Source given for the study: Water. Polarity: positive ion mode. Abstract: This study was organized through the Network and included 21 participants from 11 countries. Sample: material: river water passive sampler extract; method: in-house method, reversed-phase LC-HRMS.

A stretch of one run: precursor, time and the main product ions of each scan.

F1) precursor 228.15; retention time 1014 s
strong (>30%): 162.031 223.059 190.026
medium (5-30%): 208.035 78.046 134.035 106.040 163.037 179.035 207.026 107.049
weak (<5%): 224.060 191.028 135.042 133.026 79.051 105.068 91.051 119.084 81.069

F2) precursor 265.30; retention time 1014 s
strong (>30%): 185.081 119.084 105.068 157.101 185.078 143.084 145.101 129.068 159.115 159.076 173.097 117.069 185.091 157.096 131.082 145.097 159.081 175.108 185.095 169.101 128.061 159.085

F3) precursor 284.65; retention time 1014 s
strong (>30%): 105.068 132.063 160.059 145.099 157.103 119.082 173.095 131.084 155.082 135.078 159.078 185.093 159.117 143.084 195.115 159.113 169.101 81.067 133.099 175.073 133.103 157.097

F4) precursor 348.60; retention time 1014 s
strong (>30%): 119.085 137.058 109.063 135.079 131.084 157.097 145.101 147.079 187.111 121.062 173.095 143.085 157.101 143.082 159.076 211.110 107.082 105.068 133.098 201.088 241.124 345.165

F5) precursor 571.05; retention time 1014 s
strong (>30%): 136.062 536.173 536.186 536.192 534.231 536.160 555.233 537.184 535.195
medium (5-30%): 536.202 561.240 536.209 563.227 537.204 543.237 537.210 537.191 518.235 560.223 549.248 545.219 529.200

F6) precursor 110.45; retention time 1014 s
strong (>30%): 58.064 55.934 81.937 72.936 77.037
medium (5-30%): 59.072 57.934 91.054 65.038 56.941 62.928 51.023 79.053 67.053 55.053 59.929 53.038 55.055 105.066 60.985 71.927 80.048

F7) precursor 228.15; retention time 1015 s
strong (>30%): 162.031 223.061 190.026
medium (5-30%): 208.035 78.046 134.036 106.040 163.035 179.031 207.028 191.028 224.064 107.047
weak (<5%): 105.068 107.050 91.052 79.051 135.040 119.084 77.037 133.030 133.026

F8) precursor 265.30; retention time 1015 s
strong (>30%): 185.079 185.083 119.082 143.085 143.082 143.060 185.091 185.087 157.099 159.078 105.066 105.069 145.099 141.067 129.067 169.101 121.062 131.082 171.113 143.057 107.082 131.086

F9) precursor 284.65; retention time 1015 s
strong (>30%): 225.021 132.065 105.068 105.065 145.097 161.092 225.017 119.082 160.057 173.095 119.085 159.076 143.082 105.071 157.103 183.114 117.069 135.078 157.099 211.108 147.078 83.046

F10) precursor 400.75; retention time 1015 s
strong (>30%): 281.114 360.102 187.108 296.139 389.158 373.166 375.126 375.191 385.169 375.202 373.157 383.152 211.110 385.125 173.095 375.175 121.064 377.166 253.124 105.069 121.061 383.163

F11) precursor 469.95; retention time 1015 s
strong (>30%): 73.028 73.024 89.059 133.083 443.232 443.243 435.161 457.187 436.202 447.213 443.217 441.159 442.183 437.170 439.203 441.189 443.196 443.164 445.187 435.188 441.180 435.179

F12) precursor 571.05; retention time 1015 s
strong (>30%): 516.281 302.200 136.060 536.166 516.293 136.063 515.229 302.188 136.057 517.184 525.209 527.209 536.183 515.187 563.234 516.255 517.197 535.214 554.218 519.204 529.216 537.223

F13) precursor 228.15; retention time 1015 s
strong (>30%): 162.031 223.061 190.026
medium (5-30%): 208.035 78.045 134.036 163.037 106.040 179.031 207.030 107.047 107.050 224.064 105.068
weak (<5%): 191.028 91.054 135.042 93.069 129.068 79.053 191.034 119.084

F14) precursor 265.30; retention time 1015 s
strong (>30%): 185.079 105.069 143.084 119.084 185.083 131.082 173.093 145.097 157.101 105.065 185.097 185.089 129.068 143.087 143.079 91.052 159.080 185.093 159.088 157.097 169.099 155.082

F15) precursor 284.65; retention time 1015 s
strong (>30%): 225.021 225.015 132.065 105.066 132.062 160.059 132.068 119.082 119.085 145.103 145.097 107.085 123.079 160.062 131.082 161.096 168.991 143.085 131.086 133.099 143.082 168.999

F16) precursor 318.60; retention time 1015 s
strong (>30%): 161.094 119.084 171.113 135.078 173.097 105.068 239.144 197.132 157.097 169.097 159.117 145.101 316.231 315.154 169.101 107.083 121.062 157.104 189.093 183.112 316.226 145.062

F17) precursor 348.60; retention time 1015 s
strong (>30%): 147.079 105.068 119.085 334.233 135.078 183.114 121.064 187.110 143.085 173.097 109.063 173.093 329.166 121.061 161.090 161.094 123.079 345.165 159.078 334.228 143.082 145.097

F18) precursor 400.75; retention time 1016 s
strong (>30%): 281.110 375.189 373.187 396.137 281.117 360.096 389.161 373.163 387.177 377.163 375.148 375.202 377.187 375.172 379.169 389.169 372.184 135.078 107.083 109.063 375.197 385.166

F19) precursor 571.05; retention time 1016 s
strong (>30%): 302.198 516.284 516.274
medium (5-30%): 517.289 516.258 517.273 517.280 136.062 517.299 513.232 303.194 515.229 519.220 537.197 555.239 517.216 303.201 518.286 549.235 517.251 523.194 518.267

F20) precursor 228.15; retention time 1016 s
strong (>30%): 162.031 223.061 190.026 208.035
medium (5-30%): 78.046 134.034 106.039 105.068 163.037 179.033 119.084 207.030 91.054 207.026 107.047 129.068 224.064 93.069 131.082 79.053
weak (<5%): 224.058 143.082

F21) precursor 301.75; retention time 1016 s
strong (>30%): 230.993 230.997 210.037 105.068 210.033 296.122 109.063 119.082 296.127 143.085 169.101 131.086 296.117 253.077 107.082 145.103 296.113 147.078 173.095 157.097 255.112 133.099

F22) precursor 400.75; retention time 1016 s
strong (>30%): 375.186 135.078 258.184 360.099 387.166 161.094 377.160 395.191 145.101 375.200 389.161 396.140 389.188 397.136 258.188 376.179 360.104 258.179 145.098 377.187 375.156 374.167

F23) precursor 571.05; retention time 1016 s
strong (>30%): 302.200 516.281
medium (5-30%): 517.286 517.273 303.197 517.292 516.300 527.242 517.261 517.248 133.083 517.254 518.292 531.178 529.203 525.222 284.192 537.227 539.200 523.242 567.323 521.221

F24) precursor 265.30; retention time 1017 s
strong (>30%): 157.099 145.098 105.068 145.101 159.089 143.082 169.101 131.084 171.113 213.126 185.089 119.084 129.070 173.097 187.110 159.080 173.093 142.075 155.087 159.115 165.067 81.069

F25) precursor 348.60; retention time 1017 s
strong (>30%): 133.099 334.236 334.231 105.069 119.087 109.064 175.075 107.085 157.099 171.113 145.099 119.082 105.066 229.121 135.078 137.059 185.093 95.084 135.081 187.108 161.094 173.095

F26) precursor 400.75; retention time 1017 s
strong (>30%): 216.135 258.184 336.213 258.179 389.152 281.119 175.112 375.189 258.188 375.183 185.127 157.097 240.170 379.167 109.064 173.095 387.175 161.094 121.064 389.194 399.175 391.174

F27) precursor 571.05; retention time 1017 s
strong (>30%): 302.198 516.284
medium (5-30%): 516.265 517.283 517.273 303.199 517.292 517.267 303.206 284.185 517.305 133.085 517.261 545.222 516.306
weak (<5%): 518.280 133.082 515.219 537.197 515.210 537.289 516.230

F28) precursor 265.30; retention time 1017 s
strong (>30%): 145.099 105.068 119.084 159.085 157.101 143.084 112.067 131.084 159.081 173.093 155.086 96.075 133.099 159.078 173.099 159.094 107.084 129.068 147.078 159.113 159.117 183.116

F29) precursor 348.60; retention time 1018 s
strong (>30%): 159.080 157.097 119.085 105.067 171.113 334.236 121.064 185.093 161.092 187.108 334.241 151.077 229.121 133.098 145.099 119.082 173.093 107.085 229.117 105.069 135.078 163.074

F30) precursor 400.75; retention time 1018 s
strong (>30%): 216.137 258.184 336.207 216.133 336.215 161.094 157.097 336.220 375.192 109.064 387.142 137.059 145.101 387.177 119.084 185.131 133.099 387.189 375.186 375.170 185.127 389.191

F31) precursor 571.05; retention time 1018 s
strong (>30%): 302.195 516.281 516.287
medium (5-30%): 517.286 303.197 303.202 517.270 516.259 517.296 517.264 303.189 284.188 303.211 518.289 518.283 517.305
weak (<5%): 534.163 517.254 515.229 133.083 561.234 517.219

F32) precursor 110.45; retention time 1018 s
strong (>30%): 58.064 55.934 81.937 91.052 72.936 77.037
medium (5-30%): 59.072 57.934 51.022 56.942 65.038 55.053 62.928 79.053 105.068 59.929 53.038 80.047 67.051 79.056 67.055 67.934

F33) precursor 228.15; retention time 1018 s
strong (>30%): 105.068 162.031 91.052 223.059 91.055 128.061 119.084 129.067 190.023 131.083 119.081 93.068 131.086 115.053 143.084 145.099 142.075 79.051 133.099 79.054 55.053 121.062

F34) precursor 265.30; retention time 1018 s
strong (>30%): 112.067 112.070 160.034 96.072 159.089 105.068 119.084 143.087 131.083 143.082 157.099 157.096 159.080 155.084 173.093 145.099 185.097 135.078 169.099 183.112 141.067 128.061

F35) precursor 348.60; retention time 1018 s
strong (>30%): 119.082 145.099 159.117 157.101 161.096 131.084 109.063 157.097 213.126 105.067 135.078 135.081 269.118 159.080 125.058 121.064 107.082 107.049 241.117 107.085 169.099 119.085

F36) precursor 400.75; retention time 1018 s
strong (>30%): 258.186 336.215 336.210 216.142 216.137 336.223 375.197 375.186 185.129 135.078 258.177 389.163 161.092 175.107 195.113 175.071 171.078 389.197 240.172 109.063 377.166 105.068

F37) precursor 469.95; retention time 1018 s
strong (>30%): 445.232 447.186 445.220 458.190 437.214 447.166 455.190 439.221 439.174 439.236 463.213 446.234 459.198 445.250 446.225 449.142 437.193 453.242 461.215 445.194 457.139 450.151

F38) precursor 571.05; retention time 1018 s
strong (>30%): 302.195 516.281 516.287 516.294
medium (5-30%): 517.280 517.286 516.303 303.207 517.267 517.296 303.194 303.199 516.252 521.192 515.191 517.302 539.197 284.185 517.222 555.250 521.199 515.216

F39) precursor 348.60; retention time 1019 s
strong (>30%): 126.090 173.095 135.078 149.094 159.080 161.096 119.081 211.108 119.084 157.097 225.125 227.107 105.068 157.101 109.063 131.084 137.058 123.079 185.093 229.126 143.082 343.160

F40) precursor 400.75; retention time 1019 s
strong (>30%): 119.084 375.197 216.135 171.113 173.091 375.181 135.078 380.190 381.157 216.139 387.155 373.149 258.182 377.155 375.205 199.112 336.215 391.168 375.175 131.082 123.082 107.047

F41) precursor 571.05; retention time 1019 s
strong (>30%): 302.198 516.278 302.190 516.290 516.297
medium (5-30%): 517.277 517.293 303.202 516.252 133.082 133.085 517.267 303.194 517.190 569.207 513.220 521.231 515.248 525.174 517.302 549.216 533.238

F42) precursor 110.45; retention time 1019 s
strong (>30%): 58.064 55.934 81.937 91.054 72.936
medium (5-30%): 77.037 59.071 57.934 51.022 56.941 79.053 62.929 65.038 55.053 105.069 65.040 59.929 80.049 67.051 71.927 53.038 60.986

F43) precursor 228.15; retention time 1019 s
strong (>30%): 105.068 91.052 119.084 182.082 129.068 93.069 131.086 131.082 145.101 115.053 128.059 143.082 128.062 117.067 107.084 157.101 225.137 121.065 141.069 133.098 79.053 142.075

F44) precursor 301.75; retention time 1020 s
strong (>30%): 133.103 119.082 131.084 145.099 91.051 119.085 159.080 129.067 105.071 117.070 157.099 143.084 133.098 105.068 171.115 183.114 159.112 173.097 239.142 151.037 183.118 173.093

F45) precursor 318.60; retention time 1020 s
strong (>30%): 109.063 143.082 145.099 181.098 135.078 123.079 169.103 159.078 105.069 197.130 121.062 187.110 107.082 211.110 129.070 159.117 183.114 159.074 173.095 119.085 177.087 157.097

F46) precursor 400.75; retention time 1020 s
strong (>30%): 375.186 161.098 373.177 375.197 109.063 149.094 243.105 107.085 377.179 213.126 216.133 123.079 371.194 145.101 373.166 385.166 387.172 393.165 399.189 121.064 375.140 387.177

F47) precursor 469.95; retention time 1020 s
strong (>30%): 464.290 465.295
medium (5-30%): 445.229 445.179 439.189 443.170 453.200 443.208 447.201 439.212 440.184 459.222 467.220 449.178 464.253 435.188 461.185 455.172 441.153 459.197 449.207 455.244

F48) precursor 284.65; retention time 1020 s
strong (>30%): 184.170
medium (5-30%): 127.109 127.112 185.171 57.068 119.082 105.069 151.035
weak (<5%): 132.063 157.099 143.082 160.057 145.101 160.060 145.097 155.082 187.111 123.079 132.066 135.079 121.064 169.097

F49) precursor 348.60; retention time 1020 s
strong (>30%): 171.115 126.089 145.099 119.084 173.095 119.081 119.087 135.079 183.114 161.094 121.064 159.078 199.110 345.163 155.082 157.099 105.068 195.113 120.042 187.110 147.079 123.077

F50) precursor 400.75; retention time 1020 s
strong (>30%): 375.200 375.186 375.194 387.177 391.179 157.099 177.089 379.156 383.179 387.191 377.155 385.158 389.202 385.169 377.174 373.163 109.063 373.204 375.208 375.178 391.174 397.175

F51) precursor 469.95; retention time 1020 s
strong (>30%): 464.293 464.286
medium (5-30%): 464.271 465.297 465.285 464.259 465.276 465.310 445.229 466.288 465.267 272.162 441.192 445.235 464.250 466.294 449.210 433.193 445.217 455.205 453.170 435.211

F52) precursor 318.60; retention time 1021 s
strong (>30%): 143.084 145.101 119.084 173.093 107.085 157.101 119.081 197.093 105.068 143.087 145.097 225.122 147.081 149.092 135.081 183.081 131.082 159.078 193.100 229.123 147.078 315.169

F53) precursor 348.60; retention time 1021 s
strong (>30%): 126.090 119.084 171.115 157.101 161.092 107.083 145.099 105.069 135.076 123.079 121.062 340.191 120.045 185.093 225.125 147.081 131.084 147.078 159.111 175.106 143.085 109.063

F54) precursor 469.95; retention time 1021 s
strong (>30%): 464.290
medium (5-30%): 465.291 464.265
weak (<5%): 445.229 466.297 272.162 464.247 466.288 439.177 465.316 464.256 454.187 459.197 459.218 446.222 437.173 272.169 457.205 454.202 449.166 462.277 435.167

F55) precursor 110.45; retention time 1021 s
strong (>30%): 58.064 81.937 55.933 72.937 91.052
medium (5-30%): 77.037 57.934 59.072 56.941 62.928 65.037 51.022 79.053 55.054 59.929 67.053 105.067 57.032 71.927 80.048 103.052 53.037

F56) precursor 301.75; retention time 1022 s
strong (>30%): 182.080 159.115 131.081 157.099 105.067 173.093 119.084 121.062 145.099 173.099 159.078 131.084 171.115 187.110 169.101 151.039 213.124 185.091 157.104 171.080 135.081 91.052

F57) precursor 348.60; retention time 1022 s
strong (>30%): 131.086 119.085 120.043 340.194 175.108 213.126 173.093 159.080 340.186 173.099 159.117 291.088 159.113 135.078 141.087 185.099 105.067 345.176 131.083 107.085 147.078 161.094

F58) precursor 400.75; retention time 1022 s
strong (>30%): 375.194 375.183 375.203 161.094 121.099 375.178 105.067 399.206 395.149 159.080 185.097 135.078 109.064 161.098 387.166 121.062 171.115 377.158 149.094 379.109 399.181 387.155

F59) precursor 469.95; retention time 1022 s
strong (>30%): 464.293
medium (5-30%): 465.295 465.301 465.286 465.279 464.263 465.261 272.162
weak (<5%): 465.270 466.294 272.167 435.208 467.195 451.203 459.225 437.188 435.179 451.179 437.214 466.301 466.279 467.235

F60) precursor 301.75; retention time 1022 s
strong (>30%): 182.084 119.085 121.062 105.068 182.078 145.099 135.079 107.082 157.097 155.086 119.082 171.115 173.095 223.115 143.082 131.083 213.128 239.142 161.096 199.112 139.073 241.117
